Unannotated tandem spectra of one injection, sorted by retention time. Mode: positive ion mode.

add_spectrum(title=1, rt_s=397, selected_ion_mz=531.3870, peaks=[
    (531.3875,999),
    (529.4146,207),
    (529.3230,144),
    (528.7736,144),
    (482.3864,216),
    (472.3759,207),
    (472.1682,153),
    (469.2147,234),
    (408.1352,261),
    (401.0970,270),
    (377.9895,234),
    (375.2047,378),
    (325.2393,243),
    (309.1369,387),
    (286.1351,450),
    (261.0780,342),
    (258.1629,288),
    (250.1763,270),
    (246.0912,234),
    (230.1170,270),
    (184.8823,324),
    (153.0932,117)
])

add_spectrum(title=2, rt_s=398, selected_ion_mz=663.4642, peaks=[
    (663.4689,999),
    (661.7245,124),
    (661.5300,222),
    (661.4481,343),
    (659.9134,95),
    (658.5387,134),
    (649.5142,98),
    (589.8486,131),
    (555.9478,111),
    (551.3442,131),
    (539.9168,91),
    (513.1920,140),
    (484.9165,95),
    (481.2593,124),
    (479.3793,85),
    (471.8138,98),
    (467.2596,111),
    (463.2541,101),
    (461.2429,137),
    (419.1863,98),
    (411.1042,108),
    (400.1451,114),
    (399.0708,140),
    (376.2503,91),
    (366.9807,98),
    (348.8702,144),
    (339.0443,163),
    (335.8670,118),
    (335.1270,104),
    (324.9918,88),
    (317.2629,150),
    (311.2964,131),
    (307.1699,131),
    (298.9307,98),
    (275.9852,137),
    (252.8753,124)
])

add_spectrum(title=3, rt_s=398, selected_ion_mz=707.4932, peaks=[
    (705.2401,428),
    (704.3630,357),
    (675.5067,657),
    (581.8325,471),
    (573.3374,556),
    (568.8237,500),
    (563.3022,457),
    (522.2993,385),
    (499.1053,457),
    (496.2059,556),
    (482.1592,457),
    (481.9189,699),
    (479.2268,571),
    (477.3073,657),
    (452.8438,500),
    (427.7051,400),
    (421.1330,571),
    (420.1934,400),
    (420.1324,913),
    (419.8834,699),
    (395.2669,385),
    (395.1957,471),
    (380.8391,556),
    (373.1566,457),
    (362.8176,471),
    (357.8682,671),
    (357.8155,500),
    (333.1805,443),
    (325.8283,514),
    (315.1783,328),
    (288.9229,357),
    (238.2768,500),
    (226.9578,628),
    (177.1201,457),
    (155.0722,999),
    (107.9626,514)
])

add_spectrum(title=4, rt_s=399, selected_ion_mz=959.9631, peaks=[
    (957.9944,999),
    (939.7295,333),
    (825.9894,390),
    (781.1623,380),
    (749.3512,371),
    (698.3174,380),
    (631.7320,342),
    (628.0455,371),
    (619.4412,352),
    (581.7654,323),
    (573.1278,380),
    (568.8285,390),
    (530.2303,342),
    (527.8727,304),
    (524.2754,342),
    (476.8900,361),
    (447.7880,457),
    (425.8180,295),
    (395.1796,400),
    (385.0495,371),
    (382.7332,314),
    (375.2396,342),
    (357.1344,323),
    (325.1641,409),
    (314.8745,361),
    (310.9033,361),
    (309.1965,314),
    (305.1327,314),
    (274.7071,323),
    (217.0827,352),
    (199.1808,314),
    (172.9308,342),
    (156.9866,400),
    (135.0069,333),
    (133.9843,361),
    (132.9909,304)
])

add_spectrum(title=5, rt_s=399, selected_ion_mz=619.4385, peaks=[
    (619.4413,999),
    (617.9263,40),
    (617.4662,77),
    (617.4316,57),
    (609.4605,81),
    (585.8194,97),
    (577.3668,75),
    (569.3270,91),
    (562.7498,63),
    (551.9240,73),
    (539.9169,99),
    (527.0499,73),
    (515.2276,57),
    (501.5718,48),
    (489.7982,57),
    (486.9919,73),
    (460.4696,46),
    (449.7697,59),
    (446.8661,61),
    (437.2471,57),
    (412.2026,52),
    (396.1816,65),
    (391.0128,40),
    (372.1423,65),
    (371.8084,71),
    (371.1486,59),
    (323.9307,26),
    (321.9349,59),
    (317.1602,40),
    (301.1718,63),
    (282.8319,40),
    (260.1175,79),
    (204.0046,99),
    (158.9629,79),
    (147.0637,61),
    (139.0491,97)
])

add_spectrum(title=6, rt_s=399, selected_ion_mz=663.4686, peaks=[
    (663.4587,999),
    (661.6684,194),
    (661.4621,194),
    (655.6920,137),
    (644.6640,133),
    (608.4340,114),
    (574.0574,180),
    (545.3693,156),
    (507.1322,137),
    (490.5341,137),
    (460.1408,156),
    (434.7563,128),
    (395.1720,180),
    (382.7760,170),
    (376.3354,156),
    (376.2388,237),
    (376.1577,118),
    (372.1692,175),
    (371.8775,147),
    (371.1534,156),
    (365.2290,161),
    (357.1457,133),
    (335.1198,175),
    (331.2506,142),
    (312.8822,298),
    (311.3316,151),
    (311.3035,194),
    (309.2175,180),
    (303.2547,218),
    (295.0857,175),
    (285.1396,142),
    (257.1758,223),
    (209.9835,185),
    (154.0923,166),
    (134.9953,237),
    (133.0827,161)
])

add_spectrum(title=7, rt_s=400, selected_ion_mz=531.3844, peaks=[
    (531.3794,999),
    (529.3461,149),
    (528.5176,205),
    (528.3026,310),
    (505.3275,155),
    (483.4188,199),
    (483.3751,149),
    (482.3837,130),
    (472.3285,230),
    (441.3138,149),
    (400.7664,143),
    (396.1697,161),
    (380.2141,199),
    (357.1683,267),
    (329.1710,199),
    (291.2416,267),
    (273.1029,161),
    (271.8840,248),
    (261.1006,180),
    (250.1895,254),
    (238.0526,254),
    (228.0205,211),
    (226.9458,261),
    (196.0750,242),
    (195.0340,217),
    (119.9242,360)
])

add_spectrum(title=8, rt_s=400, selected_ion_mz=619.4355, peaks=[
    (619.4385,999),
    (617.4070,87),
    (610.4142,127),
    (559.3414,80),
    (545.0812,93),
    (518.0190,77),
    (511.2103,100),
    (474.1688,93),
    (437.2333,113),
    (400.1691,107),
    (387.6943,93),
    (362.9277,103),
    (331.1963,133),
    (327.8291,156),
    (314.1051,90),
    (290.0609,103),
    (286.8360,83),
    (285.8593,117),
    (265.9861,67),
    (260.8210,113),
    (250.1734,146),
    (247.0978,107),
    (244.8472,87),
    (175.0047,37),
    (156.9866,67)
])

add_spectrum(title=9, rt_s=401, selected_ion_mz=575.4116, peaks=[
    (575.4092,999),
    (573.5283,41),
    (573.3662,74),
    (567.8844,22),
    (564.1672,76),
    (558.0524,107),
    (552.0551,57),
    (533.4296,50),
    (520.0912,74),
    (506.6036,39),
    (497.3196,35),
    (494.6822,61),
    (475.2963,78),
    (438.3327,85),
    (383.9373,61),
    (375.1857,44),
    (371.1602,70),
    (371.0374,65),
    (357.1458,90),
    (351.9254,89),
    (342.1998,63),
    (308.1441,70),
    (296.3247,39),
    (252.1006,79),
    (252.0784,70),
    (251.1786,54),
    (214.9619,76),
    (204.9267,68),
    (142.9367,35),
    (131.1155,74)
])

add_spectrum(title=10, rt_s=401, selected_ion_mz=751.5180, peaks=[
    (751.5140,999),
    (750.0053,134),
    (749.5693,179),
    (749.4821,169),
    (749.3187,119),
    (738.3266,124),
    (732.5082,159),
    (711.4646,189),
    (711.3956,164),
    (710.3926,214),
    (709.3920,204),
    (709.3573,144),
    (697.3344,184),
    (695.3701,114),
    (695.0080,149),
    (634.6520,104),
    (612.9641,99),
    (556.7507,144),
    (508.2310,159),
    (503.1555,99),
    (497.8346,159),
    (492.8600,169),
    (466.8640,179),
    (430.3231,129),
    (413.2540,129),
    (405.9791,144),
    (398.8762,144),
    (394.8398,179),
    (356.9013,129),
    (345.1738,189),
    (302.2020,234),
    (260.8949,194),
    (226.9459,99),
    (199.0291,174),
    (174.9363,134),
    (107.9689,234)
])

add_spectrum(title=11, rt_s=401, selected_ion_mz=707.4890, peaks=[
    (707.4877,999),
    (705.4932,125),
    (705.4254,100),
    (703.8088,114),
    (689.4468,92),
    (662.3445,70),
    (641.3181,114),
    (629.3931,120),
    (603.3977,100),
    (599.3028,100),
    (555.6993,114),
    (528.9662,114),
    (522.8137,114),
    (518.7304,72),
    (515.2006,75),
    (512.8451,70),
    (483.2876,117),
    (421.2264,83),
    (419.4025,70),
    (411.8068,95),
    (407.0747,72),
    (385.1785,53),
    (376.9187,81),
    (372.1770,72),
    (371.1563,131),
    (370.1638,125),
    (351.8545,131),
    (348.8964,58),
    (301.2236,78),
    (256.0723,145),
    (234.0803,92),
    (226.9519,67),
    (216.9274,145),
    (156.9467,95),
    (144.9330,75)
])

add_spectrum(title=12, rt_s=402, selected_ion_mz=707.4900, peaks=[
    (707.4920,999),
    (705.4946,124),
    (605.1057,75),
    (587.0538,64),
    (538.6879,85),
    (532.3090,57),
    (460.0942,62),
    (447.1569,78),
    (436.8092,87),
    (423.0915,57),
    (422.3263,57),
    (411.2903,90),
    (396.1859,57),
    (384.8507,73),
    (371.1619,94),
    (365.1305,55),
    (358.9199,69),
    (337.1599,82),
    (335.9476,64),
    (332.8612,71),
    (319.9277,57),
    (306.9749,83),
    (298.9070,67),
    (290.8820,66),
    (273.1196,82),
    (264.9323,75),
    (226.9430,57),
    (216.9305,85),
    (210.9944,69),
    (208.9841,67),
    (179.0912,78),
    (175.9540,69),
    (156.9543,55),
    (135.0833,96),
    (120.9903,55),
    (107.9648,57)
])

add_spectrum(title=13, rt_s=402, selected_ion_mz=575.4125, peaks=[
    (575.4108,999),
    (573.3333,73),
    (573.1998,81),
    (572.7949,32),
    (571.9758,139),
    (569.0189,20),
    (547.0909,105),
    (542.1395,107),
    (538.6741,73),
    (489.3274,110),
    (460.1455,70),
    (446.2567,113),
    (407.1231,61),
    (393.2151,128),
    (388.1650,81),
    (375.2052,128),
    (372.7073,81),
    (371.1642,99),
    (365.1305,93),
    (311.2862,93),
    (311.1914,70),
    (311.1247,145),
    (299.2477,102),
    (283.2709,128),
    (243.9388,122),
    (241.1861,122),
    (235.1047,125),
    (227.9606,87),
    (185.8825,110),
    (175.0285,81),
    (157.1065,119),
    (142.9940,139),
    (125.0989,122)
])

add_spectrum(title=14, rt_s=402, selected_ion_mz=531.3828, peaks=[
    (531.3904,999),
    (529.5710,87),
    (529.4016,59),
    (528.4312,108),
    (526.5615,59),
    (517.7702,52),
    (516.8196,26),
    (503.0532,78),
    (487.3570,33),
    (483.3755,78),
    (482.3739,73),
    (481.4870,99),
    (443.0544,61),
    (419.2275,66),
    (362.3026,75),
    (357.3116,68),
    (355.8796,42),
    (349.1718,87),
    (346.2695,104),
    (346.2287,137),
    (345.2221,90),
    (310.8720,66),
    (258.7232,113),
    (227.7503,40),
    (206.8832,75),
    (201.1098,130),
    (161.0198,87),
    (115.0425,158),
    (111.1186,115)
])

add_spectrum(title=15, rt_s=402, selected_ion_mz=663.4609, peaks=[
    (663.4684,999),
    (646.9811,82),
    (607.3795,72),
    (602.3768,68),
    (580.9214,84),
    (574.7639,84),
    (572.4281,59),
    (547.1235,102),
    (531.9417,74),
    (496.2774,82),
    (494.3461,92),
    (481.1158,111),
    (451.1388,108),
    (423.2021,65),
    (420.4918,82),
    (415.1906,82),
    (407.3882,96),
    (389.3109,68),
    (380.7657,61),
    (377.8778,57),
    (370.7847,63),
    (357.1310,74),
    (338.1327,74),
    (337.2732,92),
    (322.2245,61),
    (319.2126,88),
    (312.2914,61),
    (312.2597,108),
    (308.1722,72),
    (269.7454,86),
    (222.1413,72),
    (186.8798,102),
    (173.0907,100),
    (162.9094,96),
    (158.9605,90),
    (133.0622,96)
])

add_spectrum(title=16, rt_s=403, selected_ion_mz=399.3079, peaks=[
    (361.1669,735),
    (350.9033,245),
    (296.2427,509),
    (288.1422,886),
    (287.0790,396),
    (261.9442,773),
    (202.7615,905),
    (186.0101,716),
    (150.0720,999),
    (136.9263,641),
    (128.1019,792)
])

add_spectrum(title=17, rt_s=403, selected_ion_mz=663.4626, peaks=[
    (663.4669,999),
    (654.0878,27),
    (651.5858,32),
    (646.9706,35),
    (645.5337,46),
    (629.7428,30),
    (618.8421,37),
    (606.7368,29),
    (580.2832,30),
    (547.3607,34),
    (537.3627,36),
    (519.5604,37),
    (505.1264,28),
    (494.2883,37),
    (487.8314,27),
    (482.7191,32),
    (463.2544,27),
    (448.9682,32),
    (383.1227,38),
    (371.2139,36),
    (366.9619,40),
    (314.8358,27),
    (311.2896,29),
    (282.2800,40),
    (278.8229,45),
    (264.9290,42),
    (252.8786,49),
    (226.9639,42),
    (200.8585,37),
    (182.1189,50),
    (173.0748,60),
    (161.0576,54),
    (158.9629,46),
    (156.9468,35),
    (123.0768,36),
    (107.9668,34)
])

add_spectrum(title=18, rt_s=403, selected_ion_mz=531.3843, peaks=[
    (531.3875,999),
    (529.3005,67),
    (522.7773,95),
    (499.4747,33),
    (499.4302,79),
    (481.5304,100),
    (382.7411,51),
    (374.3073,115),
    (350.1914,113),
    (330.9863,115),
    (319.2124,95),
    (314.8358,23),
    (306.8667,79),
    (304.7366,44),
    (280.0373,138),
    (273.8337,113),
    (231.9505,97),
    (226.1760,149),
    (214.2738,87),
    (197.0703,77),
    (178.9978,118),
    (146.9720,90),
    (124.1434,105),
    (107.9772,105),
    (102.8706,20)
])

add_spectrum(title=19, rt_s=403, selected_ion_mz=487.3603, peaks=[
    (487.3572,999),
    (471.3473,161),
    (453.2971,196),
    (449.6728,156),
    (448.9092,183),
    (440.2976,116),
    (435.1674,147),
    (425.9701,138),
    (421.3286,138),
    (421.1734,174),
    (419.1824,134),
    (403.2208,138),
    (372.3076,22),
    (319.0773,120),
    (292.0405,174),
    (275.1263,178),
    (175.1470,236),
    (168.9288,245),
    (133.1012,223),
    (100.9297,210)
])

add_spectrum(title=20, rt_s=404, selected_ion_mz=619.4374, peaks=[
    (619.4410,999),
    (617.4120,81),
    (615.4207,100),
    (609.3134,50),
    (608.2526,79),
    (574.1052,115),
    (571.1951,65),
    (564.3375,83),
    (563.3640,50),
    (547.6960,69),
    (539.5703,48),
    (510.5625,50),
    (462.1797,54),
    (456.3958,92),
    (438.7662,85),
    (433.6698,67),
    (398.6616,111),
    (384.1636,63),
    (371.1717,48),
    (344.1282,63),
    (332.1860,83),
    (311.1105,71),
    (291.1840,69),
    (287.1631,94),
    (283.2540,85),
    (273.0668,85),
    (269.8695,69),
    (266.8730,67),
    (217.0388,73),
    (207.7543,92),
    (185.9503,65),
    (184.8924,121),
    (141.0749,90),
    (132.9887,73)
])

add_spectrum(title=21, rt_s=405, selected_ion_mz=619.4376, peaks=[
    (619.4398,999),
    (617.3376,27),
    (612.2200,30),
    (602.3469,32),
    (591.2804,24),
    (575.4267,37),
    (566.7891,33),
    (555.9056,32),
    (551.3162,41),
    (545.3739,27),
    (543.1868,25),
    (534.7772,30),
    (531.3583,27),
    (530.9868,27),
    (524.3574,25),
    (513.1470,33),
    (449.2548,29),
    (447.0638,25),
    (446.7357,31),
    (428.2363,24),
    (424.7384,33),
    (424.2136,32),
    (422.9601,32),
    (413.2215,36),
    (403.2646,32),
    (393.2396,28),
    (385.1979,34),
    (355.3050,27),
    (341.1953,32),
    (337.2473,27),
    (240.9448,51),
    (224.9145,26),
    (181.8342,34),
    (177.0856,34),
    (176.8182,32),
    (154.0503,26)
])

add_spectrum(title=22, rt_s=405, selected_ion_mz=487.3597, peaks=[
    (487.3621,999),
    (485.1050,90),
    (481.5302,79),
    (472.3674,118),
    (427.2484,144),
    (392.3008,59),
    (390.2092,20),
    (384.0581,42),
    (383.9060,59),
    (383.4616,96),
    (381.7914,37),
    (376.3121,90),
    (370.4127,155),
    (363.0300,96),
    (317.1992,96),
    (311.1174,101),
    (305.1431,90),
    (284.2764,42),
    (258.0159,101),
    (246.0257,169),
    (215.1107,138),
    (178.0856,135),
    (160.8909,152),
    (143.0819,76),
    (136.9565,110)
])

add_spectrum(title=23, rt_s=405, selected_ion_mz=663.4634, peaks=[
    (663.4644,999),
    (661.8680,96),
    (661.4277,129),
    (655.7428,70),
    (654.8257,100),
    (627.4471,176),
    (621.0620,113),
    (604.3855,110),
    (576.4728,103),
    (537.3116,120),
    (520.3816,50),
    (517.7697,83),
    (475.7389,110),
    (440.7945,113),
    (434.3206,60),
    (422.9601,103),
    (414.8496,126),
    (411.1728,93),
    (393.9187,100),
    (389.2044,53),
    (377.3360,63),
    (376.3237,116),
    (360.2480,126),
    (340.7947,96),
    (336.8709,86),
    (313.6713,63),
    (278.2150,116),
    (252.8722,113),
    (232.9184,116),
    (186.8251,110),
    (154.1022,136),
    (121.0602,146)
])

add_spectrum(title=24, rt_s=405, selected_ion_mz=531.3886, peaks=[
    (529.3965,697),
    (529.3461,744),
    (528.2522,860),
    (482.3953,883),
    (415.2834,581),
    (362.9996,836),
    (354.6825,999),
    (309.9634,860),
    (301.8180,232),
    (300.3364,418),
    (290.9360,348),
    (268.9971,836),
    (264.8640,767),
    (221.7793,813),
    (164.9326,836),
    (146.0613,720),
    (140.1355,906),
    (106.9270,116),
    (102.0908,279)
])

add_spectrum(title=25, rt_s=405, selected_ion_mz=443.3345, peaks=[
    (443.3353,999),
    (408.1273,108),
    (347.1660,108),
    (329.1637,85),
    (318.1676,97),
    (274.1597,123),
    (260.2298,97),
    (255.1720,138),
    (228.1377,108),
    (223.9603,62)
])

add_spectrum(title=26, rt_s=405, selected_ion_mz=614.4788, peaks=[
    (612.8949,679),
    (612.3137,603),
    (611.3192,471),
    (570.4103,377),
    (553.4259,584),
    (479.2966,509),
    (447.2911,773),
    (424.2422,698),
    (416.8058,999),
    (379.2096,509),
    (376.3392,811),
    (361.2082,942),
    (343.1908,584),
    (319.8598,415),
    (312.2594,622),
    (290.8104,698),
    (270.9855,716),
    (261.0942,320),
    (256.2446,584),
    (255.2324,829),
    (240.1515,452),
    (216.9185,923),
    (160.8808,584),
    (158.9265,94)
])

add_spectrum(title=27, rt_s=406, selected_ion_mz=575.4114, peaks=[
    (575.4117,999),
    (573.3185,37),
    (571.8516,38),
    (568.8571,48),
    (535.7397,34),
    (516.3035,43),
    (509.2276,53),
    (490.7104,37),
    (480.2994,40),
    (469.2408,47),
    (463.9528,38),
    (460.2519,39),
    (459.2447,35),
    (453.1572,34),
    (429.0070,48),
    (427.1744,52),
    (411.8512,32),
    (401.2089,34),
    (400.7944,38),
    (396.0351,40),
    (395.7064,51),
    (393.2199,36),
    (385.1808,81),
    (375.8452,47),
    (370.8764,55),
    (342.1630,35),
    (332.2076,43),
    (313.2027,38),
    (304.7400,31),
    (238.9040,50),
    (180.0485,55),
    (169.0478,38),
    (156.1100,43),
    (142.9415,38),
    (140.1473,56),
    (115.9643,51)
])

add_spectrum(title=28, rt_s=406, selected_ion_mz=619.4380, peaks=[
    (619.4358,999),
    (616.1613,59),
    (615.5637,68),
    (611.1422,55),
    (595.7609,55),
    (582.8125,90),
    (577.8883,99),
    (551.3117,81),
    (511.1967,57),
    (505.2650,140),
    (454.0813,64),
    (442.2709,105),
    (440.2265,120),
    (439.8340,70),
    (428.9081,48),
    (417.1636,90),
    (408.3526,44),
    (385.1121,68),
    (363.2652,101),
    (352.8295,44),
    (337.3753,90),
    (332.8610,50),
    (329.9334,79),
    (310.3000,99),
    (301.7040,55),
    (299.1477,75),
    (250.1797,64),
    (236.9269,85),
    (227.1978,105),
    (218.9312,103),
    (184.8932,125),
    (183.0683,134),
    (168.8537,101),
    (165.0963,68),
    (164.9224,81),
    (107.0546,59)
])

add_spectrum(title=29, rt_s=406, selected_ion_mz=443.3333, peaks=[
    (443.3300,999),
    (441.3548,101),
    (421.3530,89),
    (417.8875,59),
    (397.1726,87),
    (386.7621,64),
    (386.2182,27),
    (386.1830,53),
    (385.1746,71),
    (381.2783,89),
    (376.2736,30),
    (337.2327,75),
    (325.2682,91),
    (313.1182,101),
    (261.9504,59),
    (261.1425,94),
    (259.9024,78),
    (246.3037,55),
    (245.0745,82),
    (244.8502,59),
    (242.7339,149),
    (231.2270,85),
    (185.1071,78),
    (151.1760,46),
    (149.0253,78),
    (142.1169,66),
    (140.9567,105),
    (135.1179,73),
    (121.0252,101)
])

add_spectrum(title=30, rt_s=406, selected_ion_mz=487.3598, peaks=[
    (487.3567,999),
    (467.1779,219),
    (457.3273,203),
    (450.1666,317),
    (449.1790,73),
    (447.3586,187),
    (423.9821,41),
    (419.1864,187),
    (387.1693,406),
    (347.8339,268),
    (327.2131,382),
    (325.8392,357),
    (283.7029,41),
    (254.2382,333),
    (220.9325,374),
    (205.1547,366),
    (136.1100,463)
])

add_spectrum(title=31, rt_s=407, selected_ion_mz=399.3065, peaks=[
    (399.3046,999),
    (397.4742,281),
    (397.2242,200),
    (395.4431,37),
    (385.6786,118),
    (358.0378,89),
    (312.3016,222),
    (311.9254,281),
    (311.3351,303),
    (311.2969,252),
    (289.1260,274),
    (283.2565,370),
    (218.1074,252),
    (187.0946,266),
    (184.8878,274),
    (169.0167,170),
    (128.9796,429),
    (102.9109,370)
])

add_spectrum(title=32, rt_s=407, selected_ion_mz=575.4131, peaks=[
    (575.4103,999),
    (573.3517,90),
    (573.3184,55),
    (566.9265,70),
    (557.3002,61),
    (557.0841,51),
    (544.3564,64),
    (531.0876,53),
    (519.4105,51),
    (519.2744,61),
    (505.8063,51),
    (495.3064,78),
    (488.2620,70),
    (470.2200,55),
    (436.2515,59),
    (427.0304,58),
    (415.1010,51),
    (414.3228,86),
    (403.1727,72),
    (399.2720,61),
    (392.1707,59),
    (368.9279,73),
    (359.1910,51),
    (340.0933,72),
    (330.8993,51),
    (324.8663,50),
    (317.2169,59),
    (283.2639,56),
    (283.1935,73),
    (273.1588,58),
    (264.9483,59),
    (250.8790,84),
    (227.9784,80),
    (200.9205,62),
    (158.0157,67),
    (146.0445,62)
])

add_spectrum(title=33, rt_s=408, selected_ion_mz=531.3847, peaks=[
    (531.3876,999),
    (529.5568,32),
    (529.3873,45),
    (521.8219,35),
    (519.9685,45),
    (516.9503,46),
    (495.8336,14),
    (462.3165,15),
    (462.1753,42),
    (460.4952,17),
    (459.7907,41),
    (457.7317,36),
    (441.8482,55),
    (427.2566,19),
    (427.2278,55),
    (417.4278,48),
    (405.1333,36),
    (386.2064,53),
    (362.7911,48),
    (356.3450,57),
    (341.9420,27),
    (327.9299,32),
    (323.2862,45),
    (322.9034,42),
    (301.7350,33),
    (293.1707,45),
    (280.9172,45),
    (260.8627,50),
    (245.0651,40),
    (215.0903,46),
    (183.0790,57),
    (171.0983,53),
    (167.9317,13),
    (155.9583,23)
])

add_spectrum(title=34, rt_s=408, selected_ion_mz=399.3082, peaks=[
    (399.3131,999),
    (352.3548,362),
    (311.2929,508),
    (300.7591,40),
    (296.2938,354),
    (283.2706,338),
    (280.9872,250),
    (279.1819,258),
    (231.0722,298),
    (225.0637,193),
    (221.1011,274),
    (217.1062,250),
    (201.0559,346),
    (145.0887,64),
    (145.0672,338),
    (132.9886,298),
    (129.9897,282)
])

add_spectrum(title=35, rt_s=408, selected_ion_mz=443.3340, peaks=[
    (443.3393,999),
    (441.3421,330),
    (441.2961,306),
    (429.2172,354),
    (419.1863,354),
    (385.1745,322),
    (375.8683,322),
    (374.3187,242),
    (221.0330,185),
    (160.9894,234),
    (117.1246,338)
])

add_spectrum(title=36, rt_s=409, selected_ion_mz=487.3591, peaks=[
    (487.3631,999),
    (485.2938,67),
    (485.1140,73),
    (466.2020,41),
    (466.1719,80),
    (440.3268,75),
    (439.0331,134),
    (427.9071,30),
    (425.8222,114),
    (408.1034,43),
    (397.7878,80),
    (397.1727,62),
    (396.3045,65),
    (391.0641,77),
    (383.9530,54),
    (380.1483,140),
    (365.2025,45),
    (355.9545,11),
    (353.7948,56),
    (340.8940,56),
    (332.0010,80),
    (328.7740,71),
    (316.1544,62),
    (306.1872,73),
    (295.1165,82),
    (263.3084,86),
    (259.2708,71),
    (252.0121,125),
    (245.1182,118),
    (199.8359,65),
    (175.0995,77)
])

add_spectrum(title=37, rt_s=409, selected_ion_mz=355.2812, peaks=[
    (280.1339,585),
    (275.1692,999),
    (202.1270,975)
])

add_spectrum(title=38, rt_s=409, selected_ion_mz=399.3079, peaks=[
    (399.3135,999),
    (358.1734,293),
    (354.3641,330),
    (311.2931,147),
    (283.2589,495),
    (261.2230,312),
    (224.9564,385),
    (196.0639,257),
    (190.1699,46),
    (147.1724,348),
    (141.0749,358)
])

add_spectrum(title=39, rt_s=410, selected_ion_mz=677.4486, peaks=[
    (677.4504,999),
    (675.4398,212),
    (674.4315,147),
    (662.0577,165),
    (654.5408,59),
    (650.7122,165),
    (618.4263,147),
    (582.2746,353),
    (568.0363,153),
    (543.1453,200),
    (517.1722,200),
    (516.2357,129),
    (515.2639,135),
    (509.3400,259),
    (474.0258,182),
    (403.1848,59),
    (388.2275,212),
    (385.1707,118),
    (379.2330,241),
    (371.1602,206),
    (335.1162,276),
    (319.9525,212),
    (318.9102,235),
    (312.2630,153),
    (309.8725,182),
    (307.1457,165),
    (264.9290,188),
    (259.1746,59),
    (256.2766,100),
    (211.0810,235),
    (175.0258,170),
    (157.0864,311),
    (135.0000,223)
])

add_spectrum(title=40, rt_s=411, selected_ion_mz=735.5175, peaks=[
    (733.4243,355),
    (733.3273,526),
    (732.4652,315),
    (714.2280,473),
    (699.0068,999),
    (526.2690,434),
    (509.9106,355),
    (487.8226,223),
    (437.2084,342),
    (433.1974,368),
    (423.8818,670),
    (421.2673,368),
    (411.1205,381),
    (404.0965,184),
    (389.2164,329),
    (387.2986,434),
    (385.2059,145),
    (385.1669,407),
    (381.1463,381),
    (376.7642,420),
    (360.7697,315),
    (358.8254,670),
    (357.2361,315),
    (352.8296,447),
    (333.8386,592),
    (330.9067,302),
    (295.1849,420),
    (284.8205,539),
    (266.9543,684),
    (262.0407,434),
    (252.9071,684),
    (226.9561,539),
    (163.1432,460),
    (158.9554,250),
    (125.0031,276),
    (115.1086,526)
])

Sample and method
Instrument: maXis
Run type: standard
Material: natural product library compound MLS000697730
Method: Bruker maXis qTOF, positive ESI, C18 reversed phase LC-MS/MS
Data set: NIH Natural Products Library
